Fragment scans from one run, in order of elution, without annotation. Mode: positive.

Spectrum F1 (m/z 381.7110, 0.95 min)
129.102, 286; 136.076, 1000; 181.098, 256; 215.139, 543; 239.150, 293; 240.135, 302; 292.130, 375; 343.234, 189; 380.197, 321; 381.712, 518

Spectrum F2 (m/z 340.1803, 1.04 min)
110.074, 105; 147.079, 128; 227.101, 206; 244.130, 1000; 244.167, 67; 245.128, 92; 249.100, 80; 266.127, 210; 305.138, 149; 323.147, 213

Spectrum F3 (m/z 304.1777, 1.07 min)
129.105, 251; 173.052, 256; 187.102, 245; 188.074, 463; 205.097, 762; 213.162, 296; 215.132, 347; 245.129, 1000; 302.176, 253; 302.215, 248

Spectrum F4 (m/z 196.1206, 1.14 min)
86.078, 76; 103.057, 72; 112.114, 74; 120.081, 1000; 121.084, 214; 129.101, 87; 147.097, 82; 147.109, 80; 161.067, 79; 169.129, 100

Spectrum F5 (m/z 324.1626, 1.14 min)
166.061, 128; 183.145, 445; 210.088, 156; 213.086, 247; 229.152, 566; 271.145, 189; 272.133, 1000; 273.138, 247; 301.157, 611; 324.161, 245

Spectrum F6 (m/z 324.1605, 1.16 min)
183.148, 316; 200.150, 150; 213.082, 107; 229.154, 581; 230.158, 159; 254.128, 166; 271.156, 98; 272.135, 1000; 273.138, 139; 301.159, 335

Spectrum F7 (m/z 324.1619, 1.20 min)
183.150, 327; 195.072, 97; 213.082, 127; 229.156, 519; 271.153, 94; 272.133, 1000; 273.136, 131; 292.165, 76; 301.156, 248; 322.174, 77

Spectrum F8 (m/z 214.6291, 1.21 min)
84.042, 275; 102.058, 174; 115.064, 143; 115.084, 141; 130.049, 1000; 141.057, 140; 185.125, 138; 197.090, 153; 197.122, 114; 213.113, 229

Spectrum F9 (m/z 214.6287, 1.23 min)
128.068, 206; 130.049, 1000; 157.135, 297; 166.122, 247; 169.073, 203; 169.105, 231; 169.125, 250; 185.138, 206; 195.080, 288; 195.111, 231

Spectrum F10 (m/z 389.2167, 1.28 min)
110.070, 158; 144.080, 1000; 145.083, 181; 161.106, 749; 173.132, 155; 187.108, 296; 203.104, 469; 244.132, 173; 244.169, 190; 387.221, 155

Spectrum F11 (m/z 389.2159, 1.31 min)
144.080, 836; 161.107, 1000; 162.113, 197; 173.129, 186; 187.107, 327; 203.103, 727; 204.105, 252; 244.167, 176; 245.126, 169; 387.221, 376

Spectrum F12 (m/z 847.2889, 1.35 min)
244.129, 205; 258.110, 101; 276.133, 131; 310.103, 149; 328.123, 130; 474.195, 240; 582.318, 160; 583.337, 111; 808.002, 147; 847.284, 1000

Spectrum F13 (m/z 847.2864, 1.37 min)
244.128, 799; 245.132, 191; 328.124, 201; 428.258, 222; 444.247, 209; 474.196, 203; 582.328, 242; 749.303, 210; 807.999, 464; 847.288, 1000

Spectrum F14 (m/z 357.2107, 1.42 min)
116.072, 167; 133.062, 220; 155.072, 149; 156.079, 163; 183.111, 157; 199.185, 149; 211.110, 157; 224.080, 158; 244.166, 176; 357.210, 1000

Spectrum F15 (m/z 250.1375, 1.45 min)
102.054, 170; 110.072, 235; 120.081, 1000; 156.078, 510; 166.070, 107; 200.131, 139; 209.126, 120; 219.148, 361; 227.164, 117; 235.117, 317

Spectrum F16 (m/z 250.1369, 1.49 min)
102.052, 200; 104.054, 268; 110.075, 162; 120.080, 1000; 130.074, 106; 156.080, 650; 219.152, 524; 235.126, 283; 244.125, 111; 250.135, 169

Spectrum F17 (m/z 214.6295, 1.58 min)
84.046, 344; 102.058, 168; 115.089, 231; 130.050, 1000; 147.078, 98; 157.133, 116; 166.117, 121; 185.130, 351; 186.139, 109; 213.124, 94

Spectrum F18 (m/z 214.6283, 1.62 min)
84.043, 257; 86.098, 122; 115.084, 269; 130.050, 1000; 147.075, 144; 157.133, 289; 166.121, 150; 185.129, 353; 211.144, 71; 213.123, 133

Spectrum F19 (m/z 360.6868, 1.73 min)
86.098, 184; 110.071, 360; 116.069, 1000; 129.103, 386; 223.153, 186; 226.120, 251; 227.175, 371; 244.121, 173; 251.148, 189; 360.683, 970

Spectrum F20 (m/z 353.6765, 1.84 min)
127.086, 444; 129.103, 178; 130.084, 151; 147.113, 310; 175.089, 1000; 176.094, 159; 203.084, 532; 245.073, 184; 260.196, 359; 353.678, 229

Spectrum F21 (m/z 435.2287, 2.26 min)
169.134, 344; 197.128, 77; 215.142, 149; 233.130, 530; 234.134, 110; 243.136, 76; 261.126, 340; 298.176, 243; 318.148, 93; 435.225, 1000

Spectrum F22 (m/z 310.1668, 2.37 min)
104.052, 1000; 105.056, 74; 129.102, 73; 147.113, 109; 217.131, 127; 226.156, 61; 244.165, 617; 245.132, 69; 245.165, 95; 310.166, 237

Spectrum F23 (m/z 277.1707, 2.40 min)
102.055, 428; 110.069, 171; 125.113, 169; 130.046, 511; 183.151, 468; 199.103, 158; 211.143, 367; 227.100, 247; 244.129, 1000; 245.138, 160

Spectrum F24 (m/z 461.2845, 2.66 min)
110.071, 232; 178.134, 188; 223.153, 319; 229.153, 791; 230.157, 157; 251.148, 474; 263.140, 318; 360.191, 126; 459.252, 366; 461.284, 1000

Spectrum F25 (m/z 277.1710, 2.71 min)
86.095, 1000; 183.153, 414; 184.110, 344; 195.078, 264; 211.139, 389; 212.073, 260; 212.099, 935; 229.160, 512; 230.112, 250; 254.161, 315

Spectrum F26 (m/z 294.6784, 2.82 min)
86.099, 80; 116.071, 1000; 122.069, 151; 155.088, 66; 183.147, 70; 230.132, 71; 235.157, 303; 263.152, 881; 264.156, 112; 282.175, 81

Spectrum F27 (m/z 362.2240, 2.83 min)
143.119, 217; 169.135, 207; 171.112, 486; 189.123, 188; 197.129, 133; 227.102, 233; 229.123, 136; 229.154, 121; 244.128, 1000; 284.193, 174

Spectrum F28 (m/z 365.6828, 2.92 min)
116.071, 242; 167.080, 724; 168.085, 112; 215.083, 162; 217.134, 239; 229.156, 107; 244.166, 1000; 245.136, 177; 245.164, 148; 340.132, 130

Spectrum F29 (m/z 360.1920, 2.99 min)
98.059, 119; 116.068, 80; 168.070, 69; 227.105, 69; 229.151, 72; 242.165, 71; 263.136, 374; 315.144, 76; 343.143, 86; 360.194, 1000

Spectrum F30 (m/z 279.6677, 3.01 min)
120.079, 949; 166.085, 837; 169.132, 253; 171.149, 823; 172.152, 276; 183.135, 308; 195.114, 411; 199.146, 1000; 263.133, 260; 278.102, 200

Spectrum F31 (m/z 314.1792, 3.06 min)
120.085, 113; 155.078, 75; 217.132, 561; 218.138, 141; 229.154, 333; 245.128, 1000; 246.134, 96; 252.131, 84; 302.150, 101; 303.151, 74

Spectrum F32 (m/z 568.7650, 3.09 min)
186.121, 835; 214.119, 1000; 229.155, 232; 230.111, 503; 284.126, 726; 312.157, 270; 369.205, 247; 397.205, 476; 428.141, 369; 530.302, 233

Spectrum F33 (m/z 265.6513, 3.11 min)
86.096, 1000; 88.101, 99; 120.080, 391; 127.088, 775; 132.103, 233; 155.079, 921; 186.108, 168; 217.136, 243; 229.154, 333; 256.143, 124

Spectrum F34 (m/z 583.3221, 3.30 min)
116.069, 1000; 183.145, 296; 203.100, 309; 229.152, 935; 230.118, 603; 230.154, 269; 244.124, 313; 245.115, 347; 263.117, 332; 326.210, 406

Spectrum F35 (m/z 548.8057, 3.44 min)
183.149, 180; 211.142, 146; 229.155, 444; 230.114, 693; 231.096, 183; 245.115, 1000; 246.116, 137; 337.225, 132; 342.183, 135; 455.268, 112

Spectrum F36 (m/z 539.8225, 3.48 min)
169.133, 144; 197.130, 219; 215.139, 540; 229.154, 940; 230.162, 229; 326.206, 807; 327.210, 1000; 328.212, 295; 342.182, 211; 539.823, 177

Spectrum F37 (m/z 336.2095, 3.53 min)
120.079, 522; 132.101, 1000; 167.115, 219; 171.152, 528; 195.112, 186; 197.130, 163; 199.143, 151; 245.127, 143; 296.195, 177; 314.185, 243

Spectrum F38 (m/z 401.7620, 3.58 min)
116.071, 185; 166.060, 133; 211.142, 99; 229.112, 134; 229.155, 1000; 233.136, 89; 234.125, 108; 251.149, 524; 364.233, 114; 376.198, 90

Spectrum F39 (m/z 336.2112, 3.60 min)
120.082, 1000; 132.099, 974; 171.150, 965; 172.141, 291; 199.132, 538; 199.151, 294; 217.113, 224; 244.160, 256; 247.144, 218; 296.204, 288

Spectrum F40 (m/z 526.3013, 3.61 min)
171.088, 330; 215.138, 776; 227.153, 433; 229.154, 356; 244.122, 159; 245.105, 155; 312.172, 315; 395.229, 284; 413.219, 158; 526.306, 1000

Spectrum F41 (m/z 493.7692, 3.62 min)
116.054, 225; 116.073, 1000; 229.152, 814; 230.158, 346; 235.147, 504; 244.124, 234; 245.126, 239; 263.137, 292; 337.221, 412; 360.201, 202

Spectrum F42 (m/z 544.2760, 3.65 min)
116.070, 632; 183.149, 93; 211.105, 170; 229.153, 1000; 230.156, 242; 325.147, 95; 326.201, 72; 376.191, 183; 436.180, 73; 453.196, 118

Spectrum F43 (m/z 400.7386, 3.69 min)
116.070, 1000; 175.108, 152; 212.097, 137; 213.155, 112; 229.158, 661; 251.150, 157; 252.078, 142; 269.183, 115; 334.188, 122; 362.186, 196

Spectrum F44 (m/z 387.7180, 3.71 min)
116.065, 126; 172.111, 74; 186.092, 78; 200.143, 79; 229.153, 1000; 230.162, 188; 245.141, 114; 274.167, 81; 302.158, 212; 303.157, 77

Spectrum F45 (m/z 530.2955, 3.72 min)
116.069, 101; 169.131, 79; 213.160, 94; 215.142, 176; 229.154, 1000; 230.162, 106; 245.113, 84; 293.199, 80; 325.184, 106; 530.295, 407

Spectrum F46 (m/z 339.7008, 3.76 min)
116.071, 1000; 120.079, 71; 132.101, 70; 143.116, 84; 185.112, 199; 212.118, 544; 223.074, 70; 243.188, 73; 244.094, 72; 325.212, 242

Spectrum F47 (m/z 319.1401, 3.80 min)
148.056, 35; 163.060, 89; 166.094, 32; 188.118, 27; 203.133, 32; 231.125, 210; 233.140, 52; 277.125, 354; 278.128, 120; 319.137, 1000

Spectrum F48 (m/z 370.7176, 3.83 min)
132.106, 79; 160.113, 344; 174.129, 233; 227.103, 182; 244.128, 1000; 273.198, 597; 274.180, 73; 301.155, 76; 301.187, 263; 302.193, 156

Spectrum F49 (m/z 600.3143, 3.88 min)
229.153, 663; 230.114, 426; 245.139, 393; 247.117, 828; 275.114, 750; 326.205, 457; 360.194, 441; 372.166, 608; 485.250, 1000; 600.312, 598

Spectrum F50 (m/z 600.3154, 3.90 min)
183.151, 283; 229.153, 427; 230.114, 548; 247.120, 585; 275.110, 748; 326.207, 426; 360.197, 486; 372.169, 423; 485.251, 1000; 600.310, 509

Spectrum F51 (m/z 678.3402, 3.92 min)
183.148, 623; 211.144, 359; 229.156, 297; 240.051, 279; 258.060, 578; 325.140, 1000; 326.211, 679; 353.133, 402; 563.264, 246; 678.340, 986

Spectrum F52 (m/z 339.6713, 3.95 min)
116.070, 1000; 167.078, 100; 183.139, 177; 229.156, 85; 231.114, 98; 241.070, 96; 254.101, 93; 258.061, 305; 325.142, 985; 326.136, 264

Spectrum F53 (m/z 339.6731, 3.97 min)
116.068, 1000; 194.119, 104; 212.060, 127; 240.047, 107; 257.069, 110; 258.062, 431; 324.136, 100; 325.051, 111; 325.141, 622; 326.140, 149

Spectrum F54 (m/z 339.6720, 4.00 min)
116.069, 1000; 117.074, 338; 183.149, 369; 207.152, 420; 221.128, 436; 244.137, 708; 257.083, 420; 258.057, 369; 279.073, 385; 325.141, 723

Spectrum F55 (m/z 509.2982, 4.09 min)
116.072, 194; 211.148, 119; 229.155, 375; 281.149, 1000; 282.157, 211; 326.206, 198; 366.243, 254; 394.235, 732; 507.214, 121; 509.296, 346

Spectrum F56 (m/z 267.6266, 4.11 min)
110.071, 294; 111.071, 139; 166.059, 169; 167.061, 580; 185.070, 1000; 212.083, 148; 213.070, 194; 227.119, 160; 262.106, 144; 263.143, 244

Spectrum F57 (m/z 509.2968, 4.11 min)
116.067, 163; 147.059, 108; 229.155, 552; 281.099, 115; 281.148, 1000; 343.133, 111; 366.240, 111; 394.237, 440; 395.246, 227; 509.297, 201

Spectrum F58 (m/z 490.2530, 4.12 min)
116.073, 128; 148.112, 280; 215.148, 151; 229.154, 1000; 230.155, 117; 244.128, 117; 263.126, 118; 342.164, 410; 343.163, 117; 359.144, 168

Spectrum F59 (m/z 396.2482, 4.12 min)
102.052, 220; 167.075, 190; 183.148, 228; 212.115, 412; 229.156, 1000; 230.159, 187; 280.138, 338; 308.145, 223; 325.148, 234; 353.195, 409

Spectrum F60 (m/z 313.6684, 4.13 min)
116.070, 228; 160.048, 107; 178.059, 226; 183.147, 61; 188.041, 110; 206.056, 167; 217.067, 110; 273.134, 1000; 274.139, 362; 301.128, 321

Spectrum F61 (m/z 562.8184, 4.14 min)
171.148, 311; 195.115, 228; 199.145, 412; 217.117, 236; 227.098, 341; 229.151, 525; 245.118, 221; 285.123, 215; 344.180, 1000; 345.187, 352

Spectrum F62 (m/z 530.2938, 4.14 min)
86.100, 123; 116.071, 260; 155.083, 197; 223.166, 107; 229.155, 1000; 255.113, 135; 273.136, 145; 302.156, 129; 528.307, 96; 530.300, 674

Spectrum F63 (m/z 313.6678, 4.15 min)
116.071, 397; 160.050, 174; 178.060, 269; 183.149, 98; 200.163, 133; 206.056, 296; 273.133, 1000; 274.137, 160; 301.126, 474; 302.131, 94

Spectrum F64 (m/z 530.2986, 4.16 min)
86.102, 90; 116.071, 262; 132.107, 90; 183.150, 174; 215.132, 126; 229.152, 1000; 256.119, 90; 331.049, 113; 398.172, 98; 530.295, 789

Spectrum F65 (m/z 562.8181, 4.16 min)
199.111, 356; 199.136, 489; 201.150, 298; 227.105, 532; 229.152, 1000; 326.173, 483; 342.182, 541; 344.138, 395; 344.186, 875; 345.183, 581

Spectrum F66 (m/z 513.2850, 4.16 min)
120.083, 304; 199.142, 319; 227.090, 412; 229.151, 368; 243.100, 322; 245.117, 1000; 246.117, 252; 257.151, 244; 283.109, 388; 399.191, 255

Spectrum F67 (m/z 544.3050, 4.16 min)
116.069, 733; 207.109, 540; 215.138, 250; 229.155, 1000; 255.112, 313; 263.148, 362; 296.106, 273; 411.259, 244; 521.295, 244; 541.287, 256

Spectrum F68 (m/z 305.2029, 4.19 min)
116.069, 93; 132.100, 187; 183.060, 172; 256.098, 79; 257.125, 123; 258.016, 90; 260.160, 134; 283.129, 42; 305.204, 1000

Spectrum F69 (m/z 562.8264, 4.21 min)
118.086, 528; 171.149, 1000; 199.145, 491; 217.139, 437; 229.153, 676; 230.092, 312; 245.113, 327; 296.185, 280; 344.182, 494; 455.274, 337

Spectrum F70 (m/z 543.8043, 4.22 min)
116.070, 1000; 117.071, 95; 183.151, 44; 213.119, 55; 215.138, 90; 217.118, 71; 229.155, 431; 233.137, 100; 326.208, 58; 473.278, 57

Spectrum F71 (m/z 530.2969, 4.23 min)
86.100, 102; 116.067, 168; 183.149, 124; 217.129, 144; 229.154, 1000; 272.143, 103; 274.145, 114; 277.075, 121; 299.141, 201; 530.294, 425

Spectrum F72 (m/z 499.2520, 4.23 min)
116.069, 319; 136.079, 447; 215.140, 1000; 219.117, 231; 229.144, 322; 230.114, 325; 243.107, 573; 245.118, 282; 267.139, 248; 496.221, 225

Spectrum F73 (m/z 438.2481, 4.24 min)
104.049, 197; 116.072, 1000; 171.085, 202; 182.119, 368; 186.063, 169; 197.137, 216; 211.150, 202; 243.144, 258; 295.221, 211; 323.190, 219

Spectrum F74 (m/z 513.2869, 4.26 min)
86.076, 308; 147.071, 255; 169.130, 286; 199.144, 305; 215.143, 457; 229.154, 734; 245.077, 263; 245.108, 1000; 301.193, 350; 342.179, 233

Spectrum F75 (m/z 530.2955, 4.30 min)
116.071, 456; 155.079, 192; 166.090, 234; 229.154, 1000; 230.158, 345; 245.122, 269; 264.157, 249; 272.143, 263; 302.169, 180; 530.300, 510

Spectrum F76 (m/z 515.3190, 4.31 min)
199.137, 244; 200.149, 179; 217.148, 207; 229.155, 747; 230.165, 312; 245.114, 1000; 273.197, 223; 274.202, 198; 342.099, 195; 342.185, 314

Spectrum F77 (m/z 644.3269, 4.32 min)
229.155, 1000; 255.114, 182; 257.147, 109; 283.108, 252; 340.185, 122; 360.193, 87; 380.166, 94; 388.180, 83; 416.185, 154; 644.330, 319

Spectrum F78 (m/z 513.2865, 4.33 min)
116.079, 139; 132.080, 137; 171.156, 271; 214.131, 151; 229.151, 697; 245.112, 1000; 246.119, 252; 286.141, 154; 352.184, 204; 497.341, 164

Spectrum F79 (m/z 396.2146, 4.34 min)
132.093, 129; 229.152, 1000; 230.156, 314; 240.062, 149; 258.058, 166; 273.134, 221; 325.143, 304; 326.146, 161; 353.137, 427; 394.160, 171

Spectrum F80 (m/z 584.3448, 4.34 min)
116.072, 511; 169.134, 260; 211.179, 359; 215.141, 1000; 229.138, 607; 229.154, 446; 244.134, 260; 245.167, 279; 437.280, 282; 584.344, 898

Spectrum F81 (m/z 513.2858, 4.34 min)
116.066, 493; 138.062, 235; 171.154, 315; 199.143, 242; 230.159, 352; 243.112, 232; 245.113, 1000; 246.111, 561; 258.080, 299; 344.194, 242

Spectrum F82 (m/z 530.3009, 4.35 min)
200.072, 414; 215.140, 232; 227.119, 234; 229.158, 1000; 230.159, 225; 244.133, 219; 267.134, 262; 271.146, 472; 286.169, 230; 299.141, 659

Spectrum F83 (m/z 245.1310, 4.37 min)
103.054, 203; 196.135, 170; 209.158, 103; 216.129, 120; 217.142, 114; 245.129, 1000

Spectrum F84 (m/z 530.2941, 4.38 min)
120.082, 142; 206.062, 106; 215.133, 101; 229.123, 149; 229.155, 1000; 230.168, 95; 231.125, 87; 273.139, 118; 528.343, 103; 530.297, 416

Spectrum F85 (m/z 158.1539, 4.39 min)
102.093, 80; 158.152, 1000

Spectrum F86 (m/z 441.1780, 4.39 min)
167.062, 126; 248.113, 209; 266.092, 178; 266.126, 1000; 267.115, 147; 294.119, 493; 295.126, 193; 296.102, 154; 439.299, 222; 441.177, 590

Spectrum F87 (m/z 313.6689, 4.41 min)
116.070, 422; 188.026, 93; 188.049, 194; 205.069, 96; 206.056, 120; 211.147, 98; 231.125, 259; 273.136, 1000; 274.132, 133; 301.131, 548

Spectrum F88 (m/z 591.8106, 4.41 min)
116.071, 195; 195.110, 91; 229.132, 186; 245.113, 1000; 246.106, 71; 249.138, 62; 342.178, 97; 356.173, 67; 373.168, 71; 455.255, 54

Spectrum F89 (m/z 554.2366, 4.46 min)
167.058, 86; 185.067, 106; 229.153, 85; 230.113, 170; 245.110, 136; 264.111, 336; 292.108, 1000; 293.112, 278; 326.206, 69; 554.236, 74

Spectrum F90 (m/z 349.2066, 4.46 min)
86.093, 195; 226.046, 139; 229.153, 1000; 231.114, 248; 248.074, 139; 259.098, 220; 259.124, 554; 279.210, 157; 300.082, 165; 303.095, 177

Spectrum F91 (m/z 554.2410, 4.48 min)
229.153, 432; 230.119, 265; 231.114, 240; 244.123, 178; 264.115, 1000; 292.107, 951; 293.108, 465; 308.139, 308; 326.203, 432; 473.289, 211

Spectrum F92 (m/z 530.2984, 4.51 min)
116.073, 329; 197.125, 249; 215.135, 222; 229.157, 754; 244.134, 207; 255.110, 291; 283.108, 275; 340.666, 263; 405.715, 216; 530.290, 1000

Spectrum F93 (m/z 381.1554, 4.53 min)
105.002, 53; 105.031, 200; 106.035, 43; 163.060, 45; 172.081, 45; 186.099, 50; 231.126, 115; 267.091, 45; 273.139, 79; 381.156, 1000

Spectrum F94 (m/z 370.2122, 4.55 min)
160.048, 145; 178.057, 118; 188.047, 105; 206.059, 192; 229.156, 1000; 230.156, 145; 273.136, 892; 274.139, 130; 301.130, 492; 302.130, 122

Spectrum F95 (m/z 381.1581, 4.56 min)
105.023, 188; 132.100, 280; 171.097, 201; 186.090, 207; 229.114, 237; 231.119, 227; 245.128, 263; 263.156, 234; 300.194, 237; 381.162, 1000

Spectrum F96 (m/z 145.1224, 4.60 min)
89.062, 344; 103.054, 98; 110.106, 181; 145.119, 1000

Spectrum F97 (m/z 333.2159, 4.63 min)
105.065, 295; 139.052, 261; 149.070, 231; 154.162, 212; 158.907, 254; 171.031, 208; 201.122, 224; 234.148, 1000; 269.196, 239; 279.234, 599

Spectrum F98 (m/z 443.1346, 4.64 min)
86.092, 212; 213.066, 418; 237.122, 183; 244.129, 261; 280.143, 1000; 296.135, 212; 308.127, 246; 354.185, 181; 441.161, 364; 443.134, 224

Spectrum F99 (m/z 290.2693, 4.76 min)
110.069, 1000; 111.078, 336; 116.070, 954; 117.072, 627; 155.018, 473; 183.136, 482; 231.111, 155; 243.196, 363; 251.146, 391; 271.972, 563

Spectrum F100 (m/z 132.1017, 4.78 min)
86.098, 320; 86.261, 46; 86.276, 76; 86.517, 82; 97.045, 98; 132.100, 1000

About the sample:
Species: Staphylococcus epidermidis
Acquired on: maXis
Preparation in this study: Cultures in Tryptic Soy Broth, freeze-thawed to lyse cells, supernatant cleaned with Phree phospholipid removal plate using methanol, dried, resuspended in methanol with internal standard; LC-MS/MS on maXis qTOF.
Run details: material: bacterial culture supernatant extract; medium: Tryptic Soy Broth; extract: methanol; setting: healthy human skin isolate
Data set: Staphylococcus healthy skin isolates
MassIVE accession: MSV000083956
